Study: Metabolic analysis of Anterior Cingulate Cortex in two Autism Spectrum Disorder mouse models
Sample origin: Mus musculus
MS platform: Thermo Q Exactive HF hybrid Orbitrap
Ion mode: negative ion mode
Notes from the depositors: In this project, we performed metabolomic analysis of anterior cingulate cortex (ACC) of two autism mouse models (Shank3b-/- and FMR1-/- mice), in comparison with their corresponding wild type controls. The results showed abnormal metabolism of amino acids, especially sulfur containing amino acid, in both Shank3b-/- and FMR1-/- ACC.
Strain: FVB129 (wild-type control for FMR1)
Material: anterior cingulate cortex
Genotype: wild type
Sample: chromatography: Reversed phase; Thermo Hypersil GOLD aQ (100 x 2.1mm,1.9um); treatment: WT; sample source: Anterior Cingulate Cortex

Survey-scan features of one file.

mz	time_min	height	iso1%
257.1764	12.39	8.8e4	-
373.0459	12.39	9.0e4	-
142.0207	12.40	8.0e4	-
241.1816	12.41	2.7e5	-
934.6502	12.41	8.4e4	-
277.1813	12.41	1.8e5	-
160.9438	12.41	7.1e4	-
329.2342	12.42	2.2e5	-
388.2715	12.43	1.1e5	-
259.1921	12.44	7.5e4	-
473.2196	12.45	4.2e5	29
327.1644	12.45	3.9e5	23
219.1395	12.45	2.7e5	18
466.0918	12.47	1.3e5	65
425.3036	12.48	8.8e4	-
243.1971	12.48	2.8e5	20
215.1658	12.50	5.1e5	19
116.9067	12.50	1.6e5	-
464.3032	12.50	1.3e5	34
323.1545	12.50	1.5e5	-
115.9168	12.50	1.2e5	-
240.9689	12.50	7.4e4	-
439.0897	12.50	7.3e4	-
211.1345	12.51	1.8e5	-
309.1750	12.51	9.1e4	-
189.0788	12.51	8.1e4	-
359.3005	12.51	1.4e5	-
142.9287	12.51	8.1e4	-
116.9527	12.52	1.4e5	-
160.9743	12.52	8.5e4	-
236.0416	12.52	7.1e4	-
323.2236	12.53	3.5e5	19
297.2079	12.53	1.6e5	-
115.9441	12.53	2.8e5	-
227.1659	12.53	1.9e5	-
391.2865	12.53	1.6e5	34
116.9321	12.54	1.3e5	-
385.1667	12.54	8.4e4	-
331.2499	12.54	2.1e5	-
459.1915	12.55	1.3e5	-
351.2184	12.56	1.2e5	-
285.1268	12.56	1.2e5	-
235.9069	12.56	7.0e4	-
370.2606	12.56	4.2e5	-
243.8510	12.57	8.8e4	-
208.9508	12.57	7.6e4	-
265.1816	12.57	8.9e4	-
373.0454	12.58	1.6e5	26
115.9427	12.58	2.5e5	-
371.2640	12.58	9.9e4	-
237.9712	12.58	8.3e4	-
241.1816	12.59	2.9e5	-
115.9171	12.59	1.2e5	-
310.2113	12.59	6.9e4	-
277.1451	12.60	5.0e5	18
255.1973	12.60	3.8e5	-
115.9162	12.60	1.4e5	-
785.1753	12.61	2.0e5	45
160.8993	12.61	1.1e5	-
115.8979	12.62	2.7e5	-
351.1855	12.62	1.2e5	-
461.1830	12.62	7.1e4	-
285.2078	12.62	3.7e5	23
469.3657	12.62	8.5e4	-
318.7782	12.63	1.2e5	-
367.1803	12.63	9.1e4	-
292.2291	12.63	8.6e4	-
308.2239	12.63	2.2e5	22
267.1971	12.64	3.1e5	-
386.2557	12.64	2.9e5	-
160.9742	12.64	8.4e4	-
269.1959	12.64	7.6e4	-
236.0418	12.64	7.5e4	-
201.1502	12.64	6.9e4	-
390.2407	12.64	2.0e5	-
309.2080	12.65	3.0e5	-
307.1592	12.65	7.1e4	-
417.2294	12.66	5.0e5	30
344.8805	12.66	1.8e5	-
243.1971	12.66	1.2e5	-
160.8988	12.66	1.1e5	-
234.8205	12.66	1.0e5	-
316.9795	12.66	9.6e4	-
383.9415	12.66	9.6e4	-
474.0286	12.66	7.6e4	-
268.1924	12.67	4.0e5	-
263.1327	12.67	3.4e5	-
115.8978	12.67	3.1e5	-
176.0203	12.67	2.5e5	-
177.0166	12.67	2.2e5	-
474.2376	12.67	1.5e5	-
363.0587	12.67	1.1e5	-
160.9715	12.67	1.1e5	-
214.8751	12.67	9.3e4	-
160.9438	12.67	7.4e4	-
135.0456	12.67	7.0e4	-
118.3053	12.68	6.2e5	-
539.1199	12.68	3.8e5	38
513.1234	12.68	3.7e5	35
613.0488	12.68	2.9e5	57
279.1242	12.68	2.8e5	-
118.3080	12.68	2.7e5	-
583.1274	12.68	2.6e5	43
639.0462	12.68	2.0e5	55
590.1578	12.68	2.0e5	38
527.2091	12.68	1.9e5	38
449.1745	12.68	1.9e5	23
118.5562	12.68	1.8e5	-
526.2119	12.68	1.6e5	-
116.9316	12.68	1.5e5	-
627.1344	12.68	1.5e5	41
261.8613	12.68	1.3e5	-
538.1244	12.68	1.1e5	-
474.4084	12.68	1.1e5	-
827.4034	12.68	9.9e4	-
582.1304	12.68	8.8e4	-
457.2047	12.68	8.4e4	-
638.0491	12.68	7.8e4	-
118.5588	12.68	7.7e4	-
228.8755	12.68	7.2e4	-
287.2234	12.70	2.8e5	20
349.2025	12.70	2.0e5	-
413.1995	12.70	1.7e5	-
335.2230	12.70	1.6e5	-
485.2365	12.70	1.3e5	-
626.1381	12.70	1.2e5	-
325.1695	12.70	7.8e4	-
297.1173	12.71	3.8e5	-
115.9440	12.71	3.1e5	-
115.9233	12.71	2.2e5	-
269.1765	12.71	1.5e5	-
160.9732	12.71	1.2e5	-
384.9393	12.71	1.0e5	-
236.0385	12.71	9.5e4	-
124.0408	12.71	7.5e4	-
218.8588	12.71	7.2e4	-
311.2963	12.71	6.9e4	-
258.8654	12.72	1.2e5	-
174.9345	12.72	9.4e4	-
447.1353	12.72	8.3e4	-
207.0471	12.72	7.7e4	-
183.1395	12.72	4.8e5	14
343.8840	12.72	1.3e5	-
260.8612	12.73	4.1e5	-
317.7799	12.73	3.3e5	-
218.8528	12.73	3.3e5	-
229.1815	12.73	1.7e5	-
314.7854	12.73	1.5e5	-
331.2498	12.73	1.3e5	-
330.8650	12.73	9.3e4	-
242.8506	12.74	3.0e5	-
200.8516	12.74	8.2e4	-
317.9571	12.74	7.7e4	-
342.1835	12.74	1.1e5	-
368.2449	12.75	2.0e5	27
259.8649	12.75	1.4e5	-
327.2185	12.75	1.3e5	-
142.9287	12.75	7.1e4	-
115.8988	12.76	2.8e5	-
407.2814	12.76	2.1e5	-
116.9060	12.76	1.8e5	-
160.9298	12.76	6.9e4	-
348.0994	12.77	8.2e4	-
253.1429	12.77	7.6e4	-
329.8686	12.77	7.3e4	-
115.9248	12.77	2.5e5	-
375.0221	12.77	1.3e5	-
395.2123	12.77	7.7e4	-
347.1019	12.77	6.9e4	-
281.1434	12.78	1.5e5	-
322.0570	12.78	8.5e4	-
241.1815	12.79	5.0e5	17
115.9431	12.79	2.6e5	-
115.9000	12.79	1.7e5	-
380.2815	12.79	1.2e5	-
116.9075	12.79	9.3e4	-
223.1346	12.80	9.6e4	-
243.1971	12.81	1.6e5	-
249.1865	12.81	1.4e5	-
439.3190	12.81	5.6e5	28
318.9336	12.81	2.7e5	-
379.2974	12.81	2.6e5	26
307.1593	12.81	1.1e5	-
315.2547	12.82	1.4e5	-
317.9401	12.82	1.2e5	-
333.2081	12.82	8.1e4	-
341.1800	12.83	4.5e5	-
115.9239	12.83	3.2e5	-
116.9315	12.83	1.9e5	-
330.9347	12.83	1.6e5	-
332.9315	12.83	1.4e5	-
116.9338	12.83	8.6e4	-
279.1972	12.84	6.1e5	20
177.0560	12.84	5.4e5	-
329.2343	12.84	2.1e5	-
306.9078	12.84	1.8e5	-
301.2393	12.84	1.2e5	-
194.0826	12.84	8.9e4	-
308.9049	12.84	7.5e4	-
304.9110	12.84	1.4e5	-
354.8916	12.84	1.0e5	-
341.2453	12.85	1.1e5	-
215.1658	12.85	3.6e5	-
115.9446	12.87	2.4e5	-
116.9527	12.87	1.4e5	-
115.9163	12.87	1.2e5	-
267.1971	12.88	3.2e5	16
297.2078	12.88	7.2e4	-
453.1056	12.88	8.7e4	-
227.1659	12.90	4.1e5	-
332.0425	12.90	1.8e5	-
237.1172	12.90	1.5e5	-
160.9745	12.90	8.3e4	-
413.1648	12.90	7.2e4	-
359.2235	12.90	7.0e4	-
271.1920	12.91	7.7e4	-
357.2461	12.91	1.4e5	-
351.0496	12.92	1.1e5	-
115.8984	12.92	2.7e5	-
241.8545	12.92	8.6e4	-
315.1373	12.92	7.4e4	-
439.3190	12.93	4.6e5	29
379.2973	12.93	2.7e5	27
335.2234	12.93	2.0e5	28
116.9330	12.93	1.4e5	-
318.0689	12.94	1.0e5	-
183.1395	12.95	1.7e5	-
259.0495	12.95	1.5e5	-
325.1696	12.95	1.1e5	-
299.0271	12.95	1.1e5	-
291.0276	12.95	8.3e4	-
269.1320	12.95	6.9e4	-
289.0320	12.95	2.0e5	-
417.2293	12.95	1.6e5	35
327.1645	12.97	1.5e5	-
286.0425	12.97	1.1e5	-
236.0384	12.97	8.1e4	-
115.9163	12.98	1.3e5	-
253.1815	12.98	8.5e4	-
333.0393	12.98	1.1e5	-
162.0439	12.99	3.4e5	-
243.1971	12.99	2.9e5	-
310.2397	12.99	1.3e5	-
291.1609	12.99	9.6e4	-
388.2713	12.99	6.9e4	-
115.9430	12.99	2.7e5	14
215.8600	12.99	9.0e4	-
301.2392	13.00	1.1e5	-
382.1339	13.02	8.4e4	-
229.1815	13.02	5.6e5	18
281.2128	13.02	2.7e5	-
116.9310	13.02	1.8e5	-
307.1593	13.02	1.5e5	-
279.0463	13.02	1.3e5	-
430.8716	13.02	8.1e4	-
116.9339	13.04	7.4e4	-
287.2235	13.04	6.0e5	20
329.2342	13.04	1.5e5	-
428.8747	13.04	1.0e5	-
369.1956	13.04	1.0e5	-
290.2134	13.05	8.8e4	-
281.1434	13.05	2.2e5	-
231.1396	13.06	1.1e5	-
313.1819	13.06	2.1e5	-
219.1760	13.06	1.4e5	-
321.0582	13.07	2.0e5	-
335.1915	13.07	1.2e5	-
255.1973	13.08	2.5e5	20
115.8992	13.08	2.6e5	-
295.2287	13.10	2.4e5	-
381.3540	13.10	8.0e4	-
355.1957	13.10	4.4e5	-
209.0428	13.10	8.4e4	-
473.3142	13.10	7.7e4	-
115.9167	13.11	1.2e5	-
278.0499	13.11	1.9e5	-
194.0828	13.11	7.7e4	-
176.0596	13.12	3.9e5	-
115.8980	13.13	2.6e5	-
257.2129	13.13	7.2e4	-
374.2920	13.13	1.2e5	-
415.2614	13.13	1.1e5	-
249.1501	13.13	9.5e4	-
195.1394	13.14	1.0e5	-
115.9441	13.15	2.8e5	-
116.9520	13.15	1.6e5	-
190.0752	13.15	3.7e5	-
311.1331	13.15	3.4e5	22
244.0280	13.15	1.1e5	-
315.0759	13.16	1.5e5	-
158.0490	13.16	8.2e4	-
299.0448	13.16	7.4e4	-
236.0392	13.16	7.1e4	-
297.0479	13.16	4.4e5	-
314.0788	13.16	2.4e5	-
457.3195	13.16	1.1e5	-
298.0473	13.16	9.4e4	-
413.1995	13.16	8.3e4	-
291.1973	13.16	6.8e4	-
215.1658	13.17	1.3e5	-
977.2163	13.17	1.0e5	49
356.1991	13.17	1.0e5	-
487.3301	13.17	9.0e4	-
116.9335	13.17	7.6e4	-
309.0379	13.18	1.7e5	-
115.8997	13.19	2.4e5	-
309.2081	13.19	1.7e5	-
116.9072	13.19	1.4e5	-
349.1697	13.19	1.0e5	-
287.2235	13.20	1.6e5	-
432.2801	13.20	1.4e5	29
351.1856	13.20	7.8e4	-
309.1748	13.20	6.9e4	-
381.0736	13.20	9.6e4	-
367.1627	13.21	1.3e5	-
303.1824	13.21	1.3e5	-
159.0454	13.21	1.1e5	-
308.0414	13.22	3.0e5	-
448.3082	13.23	1.0e5	-
189.0788	13.23	9.6e4	-
263.1659	13.24	8.7e4	-
319.2287	13.26	2.2e5	-
257.2128	13.26	1.2e5	-
255.1973	13.27	4.2e5	17
197.0228	13.27	2.4e5	-
447.0652	13.27	1.0e5	43
307.1593	13.28	1.4e5	-
330.0496	13.28	8.3e4	-
115.9229	13.28	3.2e5	-
222.0230	13.28	2.7e5	-
150.0239	13.28	2.2e5	-
116.9309	13.28	2.0e5	-
325.1695	13.28	1.7e5	-
381.3560	13.28	9.2e4	-
345.1505	13.28	9.2e4	-
372.2766	13.29	2.6e5	24
290.0310	13.29	1.1e5	-
115.9162	13.30	1.4e5	-
312.2554	13.30	1.2e5	-
323.1983	13.30	6.9e4	-
296.2237	13.31	2.7e5	-
349.0565	13.31	1.5e5	-
191.0716	13.31	4.9e5	-
288.0352	13.31	3.0e5	-
335.1915	13.31	2.5e5	-
374.2922	13.31	2.2e5	-
325.2392	13.31	1.4e5	-
314.2709	13.31	7.1e4	-
320.0614	13.32	3.1e5	-
229.1815	13.32	3.0e5	-
381.1916	13.32	1.4e5	-
160.9745	13.32	8.6e4	-
331.0459	13.32	1.6e5	-
116.9058	13.33	1.5e5	-
247.1708	13.34	1.6e5	-
266.0301	13.34	8.0e4	-
386.3285	13.35	3.5e5	29
352.2500	13.35	2.4e5	-
341.1799	13.36	1.8e5	-
303.0568	13.36	1.4e5	-
415.2616	13.36	1.3e5	-
369.1956	13.36	1.3e5	-
256.1926	13.36	1.1e5	-
265.0307	13.37	5.3e5	-
317.2130	13.37	4.8e5	27
319.0652	13.37	2.5e5	-
283.1381	13.37	2.2e5	-
297.2078	13.37	1.2e5	-
255.1610	13.37	7.0e4	-
341.2131	13.38	2.2e5	24
540.2744	13.39	8.7e4	-
395.1543	13.39	7.4e4	-
115.9240	13.39	2.5e5	-
287.0388	13.39	2.3e5	-
144.0333	13.39	2.3e5	-
381.3429	13.39	1.6e5	-
116.9328	13.39	1.5e5	-
351.1854	13.39	1.5e5	-
116.9510	13.39	1.5e5	-
381.2513	13.39	7.2e4	-
335.2231	13.40	1.1e5	-
348.0604	13.40	8.4e4	-
245.0245	13.40	8.1e4	-
220.1475	13.40	7.7e4	-
272.2319	13.41	2.1e5	-
257.2128	13.41	1.6e5	-
116.9337	13.41	7.3e4	-
401.3029	13.42	1.9e5	-
115.9172	13.42	9.6e4	-
267.1971	13.43	4.0e5	17
270.2083	13.43	1.2e5	-
291.1973	13.43	9.9e4	-
467.3504	13.43	8.2e4	-
370.2606	13.43	6.2e5	23
223.0194	13.43	2.4e5	-
160.9330	13.43	1.4e5	-
383.1933	13.43	1.2e5	-
381.0850	13.44	1.7e5	-
381.3557	13.44	1.3e5	-
206.0509	13.44	7.2e4	-
